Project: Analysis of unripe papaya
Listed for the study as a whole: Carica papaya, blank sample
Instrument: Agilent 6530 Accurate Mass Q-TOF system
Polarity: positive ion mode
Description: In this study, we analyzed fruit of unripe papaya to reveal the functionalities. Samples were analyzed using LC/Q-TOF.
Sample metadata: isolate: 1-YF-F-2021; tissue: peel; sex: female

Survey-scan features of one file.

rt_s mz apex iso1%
9 121.051 3.7e4 -
24 922.010 1.0e5 19
27 182.980 3.3e3 -
46 182.980 3.6e3 -
47 121.051 3.6e4 -
48 922.010 1.2e5 19
53 182.982 4.1e3 -
58 924.014 4.6e3 -
71 922.010 1.2e5 20
71 121.051 3.5e4 -
83 924.014 4.4e3 -
86 157.966 3.4e3 -
92 922.010 1.4e5 20
92 121.051 3.8e4 -
94 112.003 4.0e3 -
95 130.967 3.5e3 -
95 96.966 3.3e3 -
96 112.005 5.4e3 -
96 110.009 2.6e4 -
96 151.035 6.4e3 -
96 129.025 3.2e3 -
96 125.986 1.3e4 -
96 84.960 1.3e4 -
96 922.010 1.3e5 -
96 145.035 4.2e3 -
97 127.024 1.3e4 -
97 182.981 4.3e3 -
97 143.002 1.3e4 -
97 97.970 1.0e4 -
97 111.010 5.0e3 -
97 182.902 3.2e3 -
97 158.002 8.9e3 -
97 251.160 8.9e3 -
97 132.003 7.8e3 -
97 149.019 4.3e3 -
99 104.009 5.1e3 -
99 175.976 5.0e3 -
101 157.966 3.4e3 -
102 81.938 6.5e3 -
102 96.962 3.8e3 -
102 923.012 2.7e4 -
102 141.958 2.7e4 -
102 158.966 1.8e4 9
102 147.112 1.4e4 9
103 309.165 3.6e3 -
103 131.129 1.1e4 -
103 130.087 5.7e3 -
103 121.051 3.6e4 -
103 156.076 6.7e3 -
104 147.030 3.4e3 -
104 175.118 3.3e4 -
106 189.159 2.4e4 11
106 164.073 9.2e3 -
106 358.834 3.1e3 -
107 290.847 2.8e4 4
107 542.731 8.7e3 -
107 274.873 8.0e3 -
107 526.757 4.5e3 -
107 352.815 3.2e3 -
107 122.925 4.2e4 -
107 458.769 6.8e3 -
107 124.923 6.3e3 -
107 208.884 4.3e3 -
107 442.795 4.1e3 -
107 460.767 3.1e3 -
107 206.885 1.6e4 -
107 544.731 4.3e3 -
107 251.031 3.7e3 -
108 959.964 3.5e3 -
108 376.894 3.8e3 -
108 460.855 3.2e3 -
108 292.932 8.5e3 -
109 192.999 4.3e3 -
109 208.972 3.3e4 6
109 192.998 4.1e3 -
109 371.025 5.3e3 -
110 378.981 1.4e4 12
110 213.075 5.2e3 -
110 262.068 1.1e4 12
110 381.080 4.3e3 -
110 155.042 3.7e3 -
110 548.990 3.1e3 -
110 171.016 1.6e4 -
110 222.028 3.9e3 -
111 185.032 5.8e3 -
111 228.006 3.2e3 -
111 333.069 3.9e4 12
111 319.034 8.8e3 -
111 206.102 4.7e3 -
111 337.170 4.3e3 -
111 347.084 4.1e3 -
111 318.028 3.5e3 -
112 224.112 1.3e4 -
112 116.034 5.5e4 6
112 106.050 2.0e4 6
112 304.149 6.8e3 -
112 481.084 4.9e3 27
112 122.054 3.2e3 -
112 133.060 8.2e5 -
112 87.055 4.8e4 -
112 220.081 2.2e4 12
112 74.024 1.4e4 -
112 238.091 1.2e4 -
112 101.071 3.9e3 -
113 134.059 5.4e4 13
113 184.072 1.6e4 9
113 258.110 4.5e3 -
113 218.066 4.2e3 -
113 60.045 4.8e3 -
113 277.102 9.4e4 -
113 268.105 1.4e4 14
113 88.042 1.1e4 -
113 295.113 4.4e5 13
113 259.092 6.1e4 14
113 643.137 3.8e3 -
113 74.056 3.4e3 -
114 147.076 1.8e5 -
114 130.049 1.1e5 7
114 104.107 4.7e5 6
114 211.070 1.0e4 -
114 84.044 1.0e4 -
114 250.093 6.2e3 -
114 278.103 1.3e4 21
114 74.058 3.2e3 -
115 120.065 2.0e4 -
115 102.055 8.7e3 -
115 234.096 6.7e3 -
116 309.129 1.4e5 -
116 291.118 1.4e4 -
116 252.107 8.5e3 19
116 311.130 4.8e3 -
116 148.062 4.2e4 -
117 264.107 4.3e3 -
117 310.127 2.3e4 -
117 273.107 7.3e3 -
117 332.967 3.5e3 -
117 166.053 3.3e3 -
117 924.014 4.6e3 -
117 248.112 5.9e4 -
117 475.176 2.0e4 -
117 149.066 3.4e3 -
118 104.070 9.2e4 7
118 476.168 9.0e3 22
118 203.149 4.9e3 -
118 266.123 3.7e5 12
118 282.117 1.1e4 -
118 86.060 8.4e3 -
118 199.024 5.5e3 -
118 415.052 4.8e3 -
118 292.110 4.2e3 -
118 446.185 6.5e3 -
119 113.963 7.7e3 -
119 249.115 7.3e3 -
119 180.085 6.2e3 -
119 414.045 5.5e3 -
119 261.037 3.4e3 -
119 233.982 3.2e3 -
119 234.989 5.1e3 -
119 204.086 5.0e3 -
119 198.095 4.1e3 -
119 495.019 4.8e3 22
119 216.979 4.8e3 -
119 490.175 4.5e3 -
119 230.101 3.7e3 -
119 174.968 3.4e3 -
120 127.039 1.7e4 -
120 98.984 1.5e4 -
120 145.049 1.1e4 10
120 85.029 8.1e3 -
120 280.995 4.5e3 -
120 69.034 4.0e3 -
120 332.966 3.6e3 -
120 397.042 3.5e3 -
120 295.012 3.2e3 -
120 385.091 5.6e3 20
120 129.066 4.7e3 -
120 289.558 3.5e3 -
120 177.062 3.2e3 -
120 289.064 1.1e4 22
120 97.029 5.2e3 -
120 325.112 1.1e4 17
120 381.080 5.0e3 -
120 541.142 3.7e3 40
121 163.060 6.2e3 -
121 365.105 3.7e3 -
121 370.084 7.1e3 35
121 343.123 3.7e3 -
121 138.055 2.1e5 9
121 360.149 2.9e4 15
121 289.067 8.1e3 -
121 276.000 3.7e3 -
122 160.096 5.6e3 -
122 186.969 4.7e3 -
122 177.062 4.3e3 -
122 236.112 4.0e3 -
122 116.071 7.7e4 6
126 175.107 4.0e5 9
126 112.076 1.9e4 9
126 349.207 6.5e3 16
126 134.079 4.8e3 -
